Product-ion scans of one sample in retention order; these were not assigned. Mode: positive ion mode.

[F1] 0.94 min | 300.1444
95.078 9
115.997 13
131.085 9
165.082 8
168.157 27
175.862 9
190.925 12
214.095 10
240.078 23
241.045 27
242.035 47
242.881 10
254.188 50
270.026 22
272.042 59
279.344 11
283.185 100
283.844 13

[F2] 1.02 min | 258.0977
128.013 10
143.136 19
170.166 19
171.169 30
175.014 15
182.014 21
185.973 17
198.890 63
216.910 17
222.050 5
227.080 13
229.859 6
231.184 48
233.059 5
240.004 54
241.197 100

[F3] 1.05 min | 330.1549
184.167 18
186.161 32
197.173 19
211.020 100
244.846 54
254.082 29
255.139 24
258.107 18
259.032 18
270.105 26
270.948 21
272.113 37
284.213 32
285.958 18
311.267 52
312.183 35
313.126 88
313.747 23

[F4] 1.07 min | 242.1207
80.897 28
85.041 7
141.053 8
144.130 10
153.031 24
153.987 12
156.992 60
164.948 8
182.158 27
183.027 10
184.234 22
195.142 17
196.230 100
198.158 16
200.179 52
206.257 7
207.250 18
215.098 7

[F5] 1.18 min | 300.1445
138.119 8
142.102 9
198.164 8
200.143 16
237.094 17
240.125 8
241.047 17
241.786 14
243.051 7
259.883 7
262.934 8
265.113 7
271.299 5
282.065 100
283.080 81
283.733 6
288.781 7
291.135 15

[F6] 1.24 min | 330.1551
121.141 15
164.935 50
165.794 17
186.065 22
211.016 55
213.252 20
231.918 17
244.944 43
252.191 24
253.211 30
254.014 27
271.977 28
286.992 21
298.191 17
303.103 24
312.005 100
313.113 71
322.217 19

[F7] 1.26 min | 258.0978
132.009 10
168.138 22
172.989 23
199.136 27
200.233 31
214.023 10
216.269 20
216.948 6
240.254 89
241.204 100
242.152 19

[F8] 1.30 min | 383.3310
157.113 17
159.073 5
163.208 17
211.267 6
217.273 6
219.091 7
247.281 10
271.143 8
281.349 6
284.853 35
298.809 13
322.935 21
323.882 5
325.188 10
340.959 11
353.298 5
365.158 100
366.079 27

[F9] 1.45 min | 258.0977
59.989 8
155.165 19
156.159 12
168.105 10
172.967 17
184.208 5
198.249 12
198.943 12
208.210 10
210.170 22
214.154 26
215.120 15
239.272 52
240.201 84
241.185 100

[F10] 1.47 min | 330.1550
145.150 4
186.000 20
205.061 3
207.182 5
211.070 11
244.937 21
248.137 4
254.008 4
256.098 4
258.271 4
267.266 3
269.795 8
272.748 7
288.257 5
294.102 4
312.256 21
313.129 16
330.153 100

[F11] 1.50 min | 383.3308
149.161 7
157.158 7
187.220 5
193.238 5
211.134 7
213.182 6
217.136 5
253.309 6
285.058 36
298.084 6
299.084 11
301.202 14
322.928 9
324.836 11
347.092 12
364.129 5
365.251 100
366.179 18

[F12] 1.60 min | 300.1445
129.065 6
167.020 4
168.125 11
169.204 4
182.934 6
186.150 10
209.851 4
214.937 20
240.223 10
240.997 6
242.121 7
242.920 8
258.938 4
262.940 4
274.993 4
281.290 16
282.070 78
283.095 100

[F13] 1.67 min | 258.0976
103.059 12
123.086 57
149.061 12
172.933 10
176.960 40
181.932 19
184.111 25
187.088 21
189.066 17
198.051 49
199.977 11
212.223 18
213.220 22
216.188 32
217.057 14
222.229 26
239.149 32
241.161 100

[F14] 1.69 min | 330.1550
81.105 17
145.080 41
165.007 17
172.166 13
186.089 62
186.943 10
202.924 17
211.018 95
244.856 97
271.017 15
272.189 30
274.262 10
284.252 12
292.113 16
294.125 18
298.178 9
312.311 77
313.246 100

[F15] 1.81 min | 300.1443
83.066 11
155.906 11
157.189 12
160.996 10
207.223 19
215.185 18
226.119 11
236.919 9
240.015 28
240.905 21
242.134 12
255.795 11
259.020 38
263.284 11
270.019 13
272.135 16
282.079 75
283.125 100

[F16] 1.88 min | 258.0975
186.194 7
197.109 36
198.050 51
200.143 29
213.046 31
214.269 13
216.988 27
220.053 26
226.276 18
229.074 10
234.957 20
239.112 19
240.273 100
241.136 85

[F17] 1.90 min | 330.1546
123.857 2
128.964 3
145.145 12
186.054 19
211.072 15
244.982 22
248.001 2
253.127 4
255.110 6
258.008 4
270.752 9
272.696 4
286.141 4
288.840 7
294.075 5
312.246 15
313.113 18
330.158 100

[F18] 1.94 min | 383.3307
145.006 7
157.161 9
163.096 14
164.894 10
175.103 6
239.280 6
245.087 13
247.304 7
284.947 30
295.210 7
297.918 8
301.176 8
321.092 14
323.006 31
324.318 7
324.995 14
365.115 100
366.092 27

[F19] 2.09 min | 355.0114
195.863 2
229.107 3
235.135 2
237.267 3
239.098 10
247.046 14
255.137 2
256.935 3
265.041 3
266.934 2
281.209 3
292.965 37
294.961 60
297.136 2
308.943 100
310.004 5
311.042 17
336.925 78

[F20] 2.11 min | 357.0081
241.019 4
247.138 19
265.135 9
267.073 4
283.254 6
293.722 6
294.993 39
296.297 10
297.013 45
298.062 4
299.152 9
310.065 10
311.000 100
312.098 5
313.052 23
338.098 14
339.041 66
340.082 5

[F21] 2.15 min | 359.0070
239.073 8
247.118 16
248.157 6
255.208 6
296.308 9
297.073 33
298.008 12
299.010 50
300.217 5
312.051 21
313.049 76
314.040 8
315.059 19
331.097 4
339.061 10
340.164 22
341.103 100
342.200 18

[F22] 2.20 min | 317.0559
188.047 4
189.159 2
215.157 2
221.152 2
248.152 2
256.148 4
258.133 3
259.192 2
270.952 95
272.082 2
282.127 4
285.127 6
289.013 52
298.130 19
299.091 100
300.047 3
301.117 10
302.192 3

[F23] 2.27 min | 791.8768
478.045 3
558.873 8
572.893 19
663.977 1
686.793 10
700.773 15
717.975 1
718.828 5
729.861 1
755.849 1
773.884 100
791.874 3

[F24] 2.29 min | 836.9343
372.968 26
386.984 14
413.813 7
413.970 31
444.989 36
456.854 14
485.833 16
527.866 45
531.898 47
540.876 7
541.883 28
545.914 23
558.885 91
572.901 100
595.735 9
645.954 19
686.798 10
773.866 17

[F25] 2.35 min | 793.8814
372.968 17
373.971 19
374.973 28
415.976 12
446.994 16
485.833 12
487.838 21
527.867 20
528.870 23
529.872 50
531.898 12
532.902 15
533.903 30
558.885 19
559.888 33
560.890 100
573.904 12
574.905 47

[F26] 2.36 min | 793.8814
479.998 2
558.822 3
559.832 7
560.826 5
572.871 5
573.846 12
574.846 16
686.716 4
687.773 8
688.728 7
700.764 4
701.763 10
702.759 11
719.788 5
720.785 5
773.858 7
774.868 51
775.819 100

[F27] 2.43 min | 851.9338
411.898 27
552.527 17
569.469 9
573.968 6
578.971 8
663.272 9
666.391 49
667.927 8
702.036 22
721.524 15
725.247 6
792.045 100
793.006 95
793.801 91
795.791 13
802.922 8
816.495 29
834.050 27

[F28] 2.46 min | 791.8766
478.134 3
558.914 8
572.906 20
646.081 1
664.045 2
686.787 11
700.803 15
717.980 1
718.867 5
729.864 1
755.971 1
773.927 100

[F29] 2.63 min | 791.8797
478.059 4
538.064 1
558.840 8
572.838 18
645.975 1
663.902 1
682.809 1
686.750 10
700.742 15
717.825 1
718.780 4
729.830 1
755.777 2
773.802 100

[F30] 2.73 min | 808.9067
377.162 19
435.016 23
466.264 18
509.968 33
637.550 18
707.418 22
723.682 42
726.863 98
749.255 20
753.350 19
757.166 37
764.821 28
766.175 30
771.520 22
777.450 18
778.299 76
790.379 50
791.652 100

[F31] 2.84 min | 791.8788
478.068 5
558.881 6
572.976 17
645.951 1
686.796 11
699.539 2
700.838 11
707.277 1
709.880 5
717.870 1
718.817 3
729.991 2
731.405 3
747.746 2
760.514 3
773.855 100
774.977 2

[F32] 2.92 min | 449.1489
128.953 13
147.118 2
164.923 4
260.992 17
328.833 12
337.023 59
391.765 2
393.086 100
430.178 2

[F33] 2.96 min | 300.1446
115.123 3
139.053 2
199.189 2
211.094 5
227.244 34
228.144 14
240.304 4
245.223 2
253.170 3
255.148 3
265.142 5
281.346 21
283.118 100

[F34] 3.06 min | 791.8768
478.101 5
558.964 7
572.850 19
629.334 2
645.820 2
686.854 9
700.773 18
706.291 2
707.099 8
710.093 2
718.072 2
718.842 3
747.350 2
756.058 2
760.843 3
762.055 2
773.093 7
773.862 100

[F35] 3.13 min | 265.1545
116.084 14
121.119 2
123.098 9
131.171 3
135.115 5
144.051 100
151.078 6
161.185 2
177.230 4
191.092 3
205.135 7
206.151 69
207.150 8
221.206 4
223.119 5
233.291 2
247.192 81
248.125 6

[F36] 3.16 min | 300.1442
99.087 5
168.132 2
187.180 2
199.116 6
227.223 3
240.084 7
241.119 30
242.098 3
243.005 6
257.100 4
258.283 2
268.226 4
272.244 5
273.000 2
282.255 21
283.115 45
283.736 5
300.147 100

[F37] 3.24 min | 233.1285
58.084 38
127.153 14
135.073 11
148.187 92
159.188 17
173.150 30
174.020 21
175.191 24
177.069 20
187.140 11
189.208 50
191.081 18
191.980 13
197.194 23
205.202 72
215.050 100
215.909 26
217.964 11

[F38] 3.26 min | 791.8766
478.031 3
538.011 2
558.939 9
572.930 21
664.024 2
685.809 2
686.898 9
700.977 14
707.086 5
710.118 1
718.979 8
731.930 4
747.875 6
755.744 2
760.226 3
767.833 2
773.901 100
774.784 2

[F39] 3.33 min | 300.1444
127.157 6
168.112 15
169.074 6
199.132 6
210.167 6
214.993 14
215.893 7
222.212 5
240.287 17
241.011 20
241.996 10
245.037 8
254.270 6
257.907 13
259.996 9
263.261 13
282.079 32
283.134 100

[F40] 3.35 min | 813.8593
478.176 10
654.020 11
667.437 16
685.909 11
693.347 10
728.495 45
729.462 41
732.254 18
749.385 10
751.352 21
754.186 21
756.201 28
769.235 20
770.018 42
772.024 11
777.840 11
795.317 9
796.322 100

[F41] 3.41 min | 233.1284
72.026 2
148.152 100
149.159 9
158.921 4
173.120 19
177.197 5
186.203 1
190.216 2
191.213 1
197.135 3
198.253 3
215.209 28
216.100 2
217.962 2

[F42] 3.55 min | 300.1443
106.090 9
168.055 9
191.088 11
202.045 5
211.242 7
226.195 7
227.045 13
241.046 16
254.221 15
255.175 8
256.156 9
258.951 14
264.232 6
281.266 21
282.213 42
283.147 100
283.871 6
296.971 14

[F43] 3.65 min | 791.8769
465.409 2
477.124 2
478.134 4
559.002 6
572.986 20
686.867 18
700.804 15
707.039 10
710.131 5
718.941 3
729.035 2
729.942 4
747.317 2
748.060 6
754.102 2
756.058 4
773.845 100
774.518 8

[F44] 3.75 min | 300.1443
125.096 9
168.193 12
192.100 9
200.137 12
211.265 8
226.217 10
227.186 9
227.984 11
240.242 33
241.929 35
250.159 23
264.159 31
265.203 28
271.259 15
272.222 47
282.322 82
283.215 100
285.078 10

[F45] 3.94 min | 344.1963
129.008 7
166.152 8
190.010 10
213.272 9
215.220 13
246.221 7
259.008 19
259.883 11
262.984 28
281.016 17
285.228 55
286.194 26
287.281 20
300.142 26
309.213 26
316.020 14
327.259 100
328.107 7

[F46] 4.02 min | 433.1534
215.108 14
223.058 8
245.081 10
271.232 4
279.073 34
320.949 47
322.903 14
335.152 32
350.976 4
373.005 4
377.091 100
379.137 5
387.322 4
388.476 4
397.278 28
414.404 13
415.258 37
416.311 11

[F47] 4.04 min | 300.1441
118.085 2
129.000 1
167.174 1
199.094 2
214.222 1
227.285 1
237.162 1
239.855 3
240.778 2
242.094 3
258.112 2
259.054 5
264.218 4
268.141 1
270.251 1
281.345 5
282.287 20
283.127 100

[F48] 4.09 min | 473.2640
315.211 14
329.125 12
333.213 16
375.103 12
387.866 12
391.166 23
411.281 12
412.270 18
412.993 50
414.077 25
415.204 58
427.939 11
430.200 13
437.022 62
454.065 43
455.195 100
456.302 48
464.743 28

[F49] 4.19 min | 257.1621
81.111 5
117.115 4
133.141 6
159.177 26
170.180 5
185.121 19
187.120 10
189.192 6
197.114 24
211.167 8
212.142 10
213.022 7
215.207 13
218.985 4
229.084 9
238.295 7
239.274 100
240.206 36

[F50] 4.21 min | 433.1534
146.974 3
159.042 4
215.126 8
223.017 12
245.034 11
271.244 6
279.026 30
320.991 38
322.938 5
335.218 32
373.139 3
377.049 100
388.237 7
396.340 10
397.307 19
414.343 10
415.321 28
416.304 7

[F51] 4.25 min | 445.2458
101.068 14
112.883 14
120.159 14
128.954 47
156.888 15
164.921 21
182.996 20
204.936 16
220.971 20
300.143 44
341.022 18
346.912 22
419.249 16
445.245 100

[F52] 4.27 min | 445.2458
255.213 7
260.140 5
325.314 6
333.204 14
341.092 5
346.937 8
360.127 14
362.962 7
385.108 17
387.068 19
399.403 6
401.261 5
409.144 17
417.689 6
427.175 45
428.268 14
429.087 100
436.832 13

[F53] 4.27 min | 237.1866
149.062 19
194.779 18
208.924 17
237.185 100

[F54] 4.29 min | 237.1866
86.114 100
87.108 67
104.139 6
105.033 2
109.148 1
163.191 3
178.936 3
181.083 1
195.965 4
219.226 14

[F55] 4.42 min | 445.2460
128.953 42
156.888 13
156.948 17
164.920 15
175.102 12
197.082 21
204.930 14
220.969 14
249.030 14
264.333 14
300.145 31
341.014 14
343.129 21
359.036 19
421.228 12
428.663 17
438.713 14
445.243 100

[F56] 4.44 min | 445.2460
197.121 4
333.199 8
346.995 8
362.882 15
365.654 5
377.014 4
383.219 4
385.082 19
385.760 6
387.147 12
388.201 6
389.294 5
398.766 4
409.153 12
427.246 51
428.472 10
429.090 100
435.886 5

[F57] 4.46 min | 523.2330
343.327 6
385.978 16
419.191 6
437.885 20
438.773 15
441.040 22
447.409 81
448.218 6
449.043 7
460.480 9
462.979 26
464.414 14
465.274 100
479.122 9
484.542 7
486.993 9
504.573 25
505.372 45

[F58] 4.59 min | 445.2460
128.849 4
233.179 5
287.104 7
333.219 8
341.046 8
347.041 4
357.924 5
360.194 12
363.028 12
365.116 7
381.222 4
385.036 22
386.947 16
389.219 13
409.467 6
427.231 36
429.085 100
436.834 7

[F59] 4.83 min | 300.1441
168.117 3
199.220 4
227.273 5
228.177 4
240.181 7
241.105 6
242.078 6
245.242 3
246.210 11
254.227 6
263.295 5
264.217 35
265.298 9
265.996 3
281.298 22
282.229 95
283.255 44
300.147 100

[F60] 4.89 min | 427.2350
111.043 7
129.052 7
140.907 4
185.118 53
203.203 15
269.175 42
287.164 20
297.245 15
315.198 100
345.053 12
367.021 8
368.933 6
383.021 6
391.330 7
408.459 7
409.393 37
410.284 44
418.808 7

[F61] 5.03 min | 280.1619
149.105 5
150.041 7
156.156 3
163.135 4
164.113 5
165.195 3
166.203 3
170.186 3
205.006 12
206.039 29
209.204 3
223.255 3
243.216 5
244.176 37
245.214 29
261.269 8
262.194 100
263.196 80

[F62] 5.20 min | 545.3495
164.891 17
211.008 16
249.873 59
318.348 17
355.382 20
425.230 20
459.964 30
463.083 35
485.037 91
486.318 20
487.142 51
500.954 31
501.845 18
509.303 26
526.764 64
527.400 100
528.275 23
536.814 49

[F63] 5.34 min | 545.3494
173.126 16
195.218 15
249.854 41
425.142 40
433.258 15
459.941 42
460.786 22
469.170 22
485.040 52
486.434 15
487.099 67
502.696 16
507.126 15
509.076 32
526.642 15
527.286 100
528.213 48
536.895 23

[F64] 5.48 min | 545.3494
227.019 28
345.346 18
356.346 13
377.173 11
433.246 63
458.714 12
459.899 38
460.920 17
463.026 16
469.242 15
482.259 29
485.216 100
487.426 25
488.244 19
501.036 44
509.177 21
526.753 66
527.420 39

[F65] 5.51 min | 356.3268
96.132 12
180.949 18
208.947 17
227.030 14
256.071 19
270.999 23
282.192 12
296.027 69
296.999 30
311.257 25
313.153 30
314.125 25
315.239 19
318.271 60
320.656 14
338.221 58
339.217 100
341.134 41

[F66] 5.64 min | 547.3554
249.930 5
369.260 3
371.161 10
462.068 6
464.931 5
487.157 39
488.457 15
499.310 4
502.258 4
503.206 5
511.334 6
512.474 4
515.322 4
528.563 25
529.353 100
530.348 75
530.971 7
538.560 15

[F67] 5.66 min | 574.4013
277.057 9
320.347 10
367.752 9
435.500 15
455.303 20
487.183 18
488.309 29
489.191 16
492.501 10
511.072 7
514.080 36
516.045 10
517.100 9
518.538 7
544.168 8
555.566 37
556.460 80
557.463 100

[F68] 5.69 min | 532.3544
375.146 1
431.223 25
487.280 100
487.972 3

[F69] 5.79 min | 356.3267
137.127 33
181.074 56
256.301 25
263.168 29
268.992 56
281.180 30
296.163 42
297.094 35
299.100 86
300.212 34
301.106 32
311.218 74
314.135 49
315.064 56
318.138 76
320.997 33
338.254 100
339.206 44

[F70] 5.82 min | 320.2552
263.018 100
264.009 37
302.204 1

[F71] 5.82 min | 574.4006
100.068 18
174.857 15
198.052 16
273.694 19
320.810 16
361.037 20
371.876 16
375.155 32
431.224 29
432.231 25
455.188 100
538.671 19
551.112 25
562.719 21

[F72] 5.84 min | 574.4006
251.188 9
277.257 7
320.235 12
442.298 6
455.176 33
486.229 6
487.269 10
488.353 45
489.162 12
492.367 10
513.277 6
514.225 27
515.062 13
516.376 18
539.205 14
555.567 30
556.415 100
557.348 30

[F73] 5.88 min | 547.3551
250.046 7
319.340 7
320.356 5
363.225 14
364.299 8
383.281 12
384.237 8
407.262 10
408.231 8
428.392 7
451.252 7
487.132 23
488.199 10
489.198 8
528.508 16
529.346 100
530.410 66
538.119 16

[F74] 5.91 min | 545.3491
184.165 6
186.110 6
211.222 3
227.128 3
258.062 4
320.384 10
337.197 6
342.368 3
348.027 4
471.344 5
472.227 4
476.134 4
485.121 12
515.280 6
524.397 4
526.322 100
527.429 50
528.154 3

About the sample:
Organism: Homo sapiens
Preparation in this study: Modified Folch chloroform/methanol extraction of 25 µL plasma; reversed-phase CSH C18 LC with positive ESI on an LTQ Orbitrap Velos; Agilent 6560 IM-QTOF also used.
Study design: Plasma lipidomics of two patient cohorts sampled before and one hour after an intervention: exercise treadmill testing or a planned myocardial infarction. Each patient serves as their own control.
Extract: modified Folch chloroform/methanol
Method: LC-MS positive mode, Orbitrap Velos, CSH column
Material: plasma
Title: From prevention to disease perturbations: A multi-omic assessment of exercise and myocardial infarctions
